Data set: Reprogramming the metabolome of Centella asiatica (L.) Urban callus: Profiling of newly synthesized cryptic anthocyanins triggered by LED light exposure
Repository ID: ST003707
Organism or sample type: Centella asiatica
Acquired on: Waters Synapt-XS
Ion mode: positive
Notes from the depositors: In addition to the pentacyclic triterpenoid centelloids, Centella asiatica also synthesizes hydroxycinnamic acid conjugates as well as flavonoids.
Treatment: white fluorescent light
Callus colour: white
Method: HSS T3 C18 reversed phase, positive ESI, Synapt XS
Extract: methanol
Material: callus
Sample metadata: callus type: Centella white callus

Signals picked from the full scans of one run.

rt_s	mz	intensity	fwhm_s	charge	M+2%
708	321.098	5.2e2	1	-	-
708	1170.345	3.6e2	2	1	-
708	313.130	3.1e2	2	-	-
708	339.110	2.9e2	3	-	-
708	181.064	4.4e2	3	-	-
709	603.203	4.3e2	3	-	-
709	914.406	4.6e2	1	1	-
709	915.432	2.4e2	2	1	-
709	409.237	2.3e2	2	-	-
710	597.391	2.9e2	2	-	-
710	592.436	2.6e2	3	1	-
710	592.428	3.0e2	3	-	-
710	446.311	6.4e2	2	-	-
710	473.315	5.1e2	3	-	-
710	468.289	2.4e2	2	-	-
710	428.298	2.3e2	3	-	-
710	200.003	2.6e2	24	-	-
711	207.140	3.6e2	10	-	-
711	280.118	2.5e2	4	-	-
711	401.189	3.1e2	4	-	-
712	915.405	3.2e2	3	-	-
712	512.114	3.1e2	2	-	-
712	885.337	2.4e2	3	-	-
712	915.388	3.7e2	2	1	29
712	885.353	2.7e2	4	-	-
712	880.400	2.5e2	4	1	-
713	417.187	5.0e2	4	-	-
713	177.070	5.3e2	3	-	-
713	224.147	4.1e2	12	-	-
713	631.221	8.4e2	2	1	-
713	354.312	3.7e2	19	-	-
713	527.196	3.3e2	3	1	-
713	514.111	2.8e2	2	-	-
713	437.146	8.0e2	3	1	-
713	171.162	3.8e2	8	-	-
714	504.258	2.8e2	2	-	-
714	195.118	4.1e2	2	-	-
714	481.148	6.2e2	3	1	-
715	847.336	2.7e2	2	-	-
715	538.177	2.3e2	2	-	-
715	231.121	5.2e2	3	-	-
715	231.069	5.2e2	2	-	-
715	461.125	3.4e2	2	-	-
715	189.107	2.7e2	3	-	-
715	847.312	2.7e2	2	-	-
715	273.131	5.4e2	2	-	-
715	359.144	3.9e2	3	-	-
715	267.098	3.6e2	3	-	-
715	194.135	2.4e2	4	-	-
715	451.137	8.0e2	3	-	-
715	357.114	3.0e2	2	-	-
715	413.184	2.7e2	2	-	-
715	388.218	4.9e2	2	-	-
715	474.229	4.3e2	3	-	-
715	474.237	4.0e2	2	-	-
715	321.098	3.1e2	3	-	-
716	339.113	2.7e2	3	-	-
716	557.302	2.4e2	4	-	-
716	171.164	3.7e2	11	-	-
716	417.187	3.7e2	5	-	-
716	321.104	3.1e2	1	-	-
716	267.092	2.6e2	3	-	-
716	229.159	2.5e2	9	-	-
716	187.143	2.3e2	4	-	-
716	359.264	2.3e2	1	-	-
717	303.074	5.1e2	3	-	-
717	389.153	2.8e2	3	-	-
717	224.144	3.5e2	3	-	-
717	555.166	3.1e2	3	2	-
717	636.477	3.1e2	3	1	-
718	636.465	2.7e2	3	-	-
718	555.177	2.6e2	2	2	-
719	599.305	2.6e2	5	-	-
719	543.239	2.4e2	2	-	-
719	599.317	3.0e2	3	1	-
720	914.403	2.6e2	3	-	-
720	601.323	4.0e2	4	1	-
720	194.132	2.5e2	3	-	-
720	617.329	4.1e2	2	1	-
720	561.350	2.4e2	2	-	-
721	351.115	5.1e2	1	-	-
721	460.215	3.6e2	2	-	-
721	561.329	3.0e2	3	1	-
721	200.008	2.6e2	4	-	-
721	465.185	2.5e2	3	-	-
721	465.164	4.3e2	1	-	-
721	327.239	3.1e2	3	-	-
721	615.307	5.6e2	3	-	-
721	343.146	3.8e2	2	-	-
721	369.130	2.8e2	3	1	-
721	616.319	2.3e2	4	-	-
722	546.212	7.1e2	2	1	-
723	653.203	7.2e2	3	1	14
723	195.079	6.2e2	4	-	-
723	1283.430	4.6e2	3	-	-
723	1283.384	3.7e2	3	1	25
723	455.153	2.9e2	3	-	-
723	654.194	2.6e2	3	1	-
723	186.069	3.8e2	2	-	-
723	249.135	3.8e2	3	-	-
723	204.083	2.9e2	3	-	-
723	633.234	3.0e2	3	-	-
723	1278.466	2.3e2	2	-	-
723	664.350	4.8e2	3	1	-
723	669.294	4.4e2	3	1	17
723	401.192	4.4e2	6	-	-
723	420.209	3.5e2	3	-	-
723	1284.414	2.5e2	3	-	-
724	195.082	3.9e2	4	-	-
724	249.129	3.0e2	2	-	-
724	669.307	4.4e2	3	-	-
724	588.233	3.4e2	3	-	-
724	680.487	2.9e2	1	1	-
724	680.509	2.8e2	4	1	-
724	643.290	4.4e2	3	-	-
724	495.163	2.8e2	2	-	-
724	529.212	2.7e2	2	-	-
724	536.304	2.7e2	2	-	-
724	483.262	2.5e2	2	-	-
724	588.215	2.4e2	3	-	-
725	542.269	3.5e2	1	1	-
725	187.144	2.4e2	2	-	-
725	567.201	3.5e2	3	-	-
726	567.190	2.7e2	2	1	-
726	639.283	3.7e2	3	-	-
727	224.146	4.2e2	12	-	-
727	387.169	2.4e2	1	-	-
727	249.133	4.1e2	4	-	-
727	420.205	3.5e2	6	-	-
727	680.496	3.0e2	3	-	-
727	613.278	4.1e2	5	1	-
727	339.152	2.6e2	2	-	-
727	601.320	3.0e2	4	1	-
728	669.308	4.2e2	3	-	-
728	280.115	2.7e2	3	-	-
728	321.138	7.1e2	2	1	-
728	579.351	3.6e2	2	-	-
728	354.316	3.5e2	2	-	-
728	171.164	3.2e2	3	-	-
728	469.290	2.9e2	2	-	-
728	428.296	6.3e2	3	-	-
728	527.292	2.6e2	1	-	-
729	247.185	6.1e2	3	-	-
729	482.267	4.2e2	3	-	-
729	461.303	2.3e2	2	-	-
729	187.143	2.7e2	2	-	-
729	194.132	2.6e2	2	-	-
729	215.182	6.9e2	3	-	-
729	187.140	2.6e2	8	-	-
730	442.276	2.6e2	1	-	-
730	481.293	3.2e2	2	-	-
730	345.255	2.7e2	4	-	-
730	613.198	2.4e2	2	-	-
730	615.290	2.7e2	2	-	-
730	327.241	2.4e2	3	-	-
731	615.317	4.5e2	3	-	-
731	631.204	3.6e2	3	-	-
731	345.251	3.0e2	2	-	-
731	171.162	3.8e2	8	-	-
732	611.342	3.2e2	3	-	-
732	523.146	4.0e2	2	-	-
732	496.180	2.7e2	3	-	-
732	495.169	6.9e2	3	-	-
732	837.417	5.7e2	2	-	-
732	838.410	2.6e2	3	-	-
732	513.178	3.0e2	3	1	-
733	837.390	6.6e2	3	-	-
733	653.193	6.6e2	3	1	-
733	224.144	3.6e2	1	-	-
733	545.208	6.8e2	2	-	-
733	601.332	4.6e2	2	1	-
733	1261.391	2.4e2	2	1	-
733	579.348	6.7e2	3	1	17
733	437.137	5.2e2	3	-	-
733	613.204	3.0e2	2	1	-
733	1261.451	2.6e2	2	1	35
733	724.517	2.5e2	4	1	-
733	1283.433	2.5e2	3	1	40
733	1261.406	2.5e2	1	1	39
734	653.204	7.4e2	2	1	-
734	437.146	4.2e2	3	1	-
734	1283.403	3.1e2	2	-	-
734	186.071	2.3e2	2	-	-
734	545.212	7.7e2	2	-	-
734	632.230	4.8e2	2	1	-
734	649.261	2.5e2	2	-	-
734	389.191	3.8e2	3	-	-
734	527.199	2.5e2	2	-	-
734	336.032	5.0e2	2	-	-
734	601.325	4.1e2	2	-	-
736	354.311	3.4e2	17	-	-
736	631.233	3.2e2	2	-	-
737	597.305	2.6e2	2	-	-
737	495.169	6.3e2	3	1	-
737	280.119	3.2e2	13	-	-
737	200.005	2.7e2	14	-	-
737	895.394	6.6e2	2	1	-
737	895.424	6.3e2	2	1	14
737	625.333	4.2e2	3	-	-
737	187.141	2.8e2	6	-	-
